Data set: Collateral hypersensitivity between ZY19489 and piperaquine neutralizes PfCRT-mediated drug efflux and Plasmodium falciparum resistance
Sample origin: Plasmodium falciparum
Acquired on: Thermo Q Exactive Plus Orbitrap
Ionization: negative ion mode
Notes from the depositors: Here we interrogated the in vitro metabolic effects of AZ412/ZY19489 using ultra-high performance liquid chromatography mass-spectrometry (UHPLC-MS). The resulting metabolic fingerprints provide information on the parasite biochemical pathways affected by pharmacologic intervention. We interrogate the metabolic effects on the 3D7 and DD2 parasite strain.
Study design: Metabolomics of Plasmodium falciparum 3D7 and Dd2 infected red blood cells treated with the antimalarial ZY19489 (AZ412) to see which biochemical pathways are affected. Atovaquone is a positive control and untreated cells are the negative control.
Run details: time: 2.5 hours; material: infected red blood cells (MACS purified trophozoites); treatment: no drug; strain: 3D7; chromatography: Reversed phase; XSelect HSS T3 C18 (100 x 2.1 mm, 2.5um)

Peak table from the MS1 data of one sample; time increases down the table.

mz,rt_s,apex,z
479.314,1228,4.6e5,1
320.224,1228,3.7e5,1
333.233,1228,2.3e5,-
408.260,1228,1.6e5,-
417.299,1228,1.1e5,-
460.291,1228,6.5e4,-
487.651,1228,6.2e4,-
498.357,1228,5.9e4,-
407.251,1228,5.8e4,-
420.278,1228,1.3e5,-
315.255,1228,1.1e5,-
386.276,1228,8.0e4,-
407.264,1228,6.8e4,-
279.245,1228,6.6e4,-
436.320,1228,5.6e4,-
375.244,1229,4.1e5,1
465.299,1229,4.0e5,1
441.291,1229,1.1e5,-
364.262,1229,8.7e4,-
375.280,1229,8.7e4,-
466.339,1229,7.1e4,-
441.254,1229,6.7e4,-
271.192,1229,5.6e4,-
554.529,1229,2.3e5,1
508.414,1229,8.9e4,-
257.213,1229,7.3e4,-
410.377,1229,6.8e4,-
381.314,1229,6.8e4,-
510.429,1229,6.2e4,-
422.341,1229,5.5e4,-
437.340,1230,2.9e5,1
298.240,1230,2.1e5,-
494.398,1230,1.5e5,1
384.277,1230,1.4e5,-
554.492,1230,1.4e5,1
333.228,1230,9.6e4,-
397.280,1230,7.4e4,-
335.212,1231,3.2e5,-
405.315,1231,2.9e5,1
449.340,1231,1.1e5,-
337.210,1231,1.0e5,-
372.233,1231,7.1e4,-
440.259,1231,2.5e5,1
374.235,1231,1.2e5,-
491.351,1231,1.2e5,-
323.272,1231,9.5e4,-
410.366,1231,8.2e4,-
321.220,1231,6.1e4,-
404.319,1231,5.5e4,-
404.282,1232,4.0e5,1
462.306,1232,1.3e5,-
254.177,1232,1.1e5,-
442.294,1232,6.1e4,-
375.238,1232,5.9e4,-
419.294,1232,4.6e5,-
368.246,1232,3.7e5,1
254.250,1232,2.6e5,-
463.302,1232,2.6e5,-
423.288,1232,2.5e5,1
464.304,1232,2.0e5,-
362.235,1232,1.7e5,-
537.393,1232,1.3e5,-
531.365,1232,6.1e4,-
391.262,1232,5.6e4,-
326.199,1233,2.0e5,-
250.182,1233,1.6e5,-
316.170,1233,1.1e5,-
410.293,1233,7.8e4,-
404.223,1233,5.7e4,-
313.182,1233,3.5e5,1
415.356,1233,3.2e5,1
378.230,1233,1.8e5,-
372.277,1233,1.3e5,-
507.346,1233,8.7e4,-
322.204,1233,8.1e4,-
362.272,1233,7.2e4,-
426.288,1233,6.9e4,-
339.303,1233,6.6e4,-
540.476,1233,5.5e4,-
472.414,1233,5.5e4,-
446.276,1234,3.7e5,1
407.293,1234,2.9e5,1
433.309,1234,2.4e5,1
373.264,1234,2.0e5,-
439.356,1234,1.8e5,1
445.279,1234,1.7e5,-
467.314,1234,1.6e5,-
429.327,1234,1.5e5,-
493.330,1234,1.5e5,-
437.377,1234,1.1e5,-
475.320,1234,9.6e4,-
485.385,1234,7.8e4,-
372.333,1234,6.2e4,-
375.261,1234,5.9e4,-
443.270,1234,5.7e4,-
414.299,1235,4.9e5,1
401.259,1235,2.0e5,-
398.293,1235,1.9e5,1
477.371,1235,7.3e4,-
403.256,1235,5.9e4,-
305.177,1235,1.4e5,-
486.394,1235,9.6e4,-
374.248,1235,7.3e4,-
334.204,1235,5.4e4,-
439.275,1236,1.4e5,-
372.241,1236,1.0e5,-
447.309,1236,6.5e4,-
320.201,1236,6.3e4,-
389.283,1236,2.0e5,1
447.325,1236,1.1e5,-
299.224,1236,9.2e4,-
399.361,1236,8.1e4,-
535.377,1236,7.7e4,-
390.340,1237,1.1e5,-
468.346,1237,7.6e4,-
676.166,1237,6.7e4,-
667.284,1237,5.4e4,-
353.319,1238,1.9e5,1
366.267,1238,1.8e5,-
429.371,1238,1.6e5,1
533.434,1238,6.9e4,-
271.229,1239,5.1e5,1
473.220,1239,5.1e5,1
477.335,1239,3.2e5,1
432.386,1239,1.3e5,1
453.291,1239,1.1e5,-
402.288,1239,9.1e4,-
470.398,1239,6.7e4,-
489.335,1239,6.6e4,-
349.228,1239,6.6e4,-
323.243,1239,6.0e4,-
405.291,1239,5.8e4,-
420.361,1239,1.7e5,-
433.249,1239,1.5e5,-
403.239,1239,1.3e5,-
455.270,1239,1.2e5,-
369.314,1239,9.6e4,-
460.370,1239,8.3e4,-
433.358,1239,7.3e4,-
363.303,1239,6.7e4,-
532.390,1239,6.2e4,-
256.193,1240,2.3e5,-
454.331,1240,1.0e5,-
556.435,1240,8.1e4,-
461.325,1240,6.7e4,-
344.225,1240,5.8e4,-
498.430,1240,3.1e5,1
467.387,1240,1.2e5,-
428.259,1240,1.1e5,-
452.304,1240,8.5e4,-
261.198,1240,7.9e4,-
332.261,1240,7.6e4,-
471.265,1240,5.7e4,-
347.272,1240,5.4e4,-
262.182,1241,1.4e5,-
428.322,1241,7.8e4,-
283.219,1241,6.1e4,-
455.387,1242,4.8e5,1
309.175,1242,3.6e5,-
322.240,1242,2.6e5,-
440.315,1242,1.5e5,-
316.251,1242,9.7e4,-
333.256,1242,9.4e4,-
410.341,1242,6.8e4,-
523.377,1242,5.2e5,1
447.363,1242,1.6e5,-
297.245,1242,1.2e5,-
329.282,1242,6.3e4,-
464.351,1242,5.4e4,-
328.251,1243,3.5e5,1
348.256,1243,3.2e5,1
252.161,1243,2.4e5,-
493.367,1243,1.4e5,-
690.181,1243,5.4e4,-
391.275,1243,4.8e5,1
449.304,1243,4.7e5,1
443.313,1243,2.5e5,1
485.281,1243,1.3e5,-
496.341,1243,5.7e4,-
476.388,1243,5.6e4,-
279.165,1244,4.0e5,1
415.356,1244,3.4e5,1
464.304,1244,3.1e5,1
331.242,1244,1.3e5,-
442.316,1244,1.2e5,-
375.250,1244,9.7e4,-
414.335,1245,5.1e5,1
363.267,1245,1.8e5,1
390.291,1245,1.7e5,-
354.314,1245,1.3e5,-
450.288,1245,1.2e5,-
390.249,1245,8.3e4,-
394.275,1245,8.2e4,-
384.289,1245,7.1e4,-
309.256,1245,7.0e4,-
433.275,1245,7.0e4,-
400.320,1245,6.6e4,-
392.288,1245,5.6e4,-
420.325,1245,5.6e4,-
424.345,1245,5.5e5,1
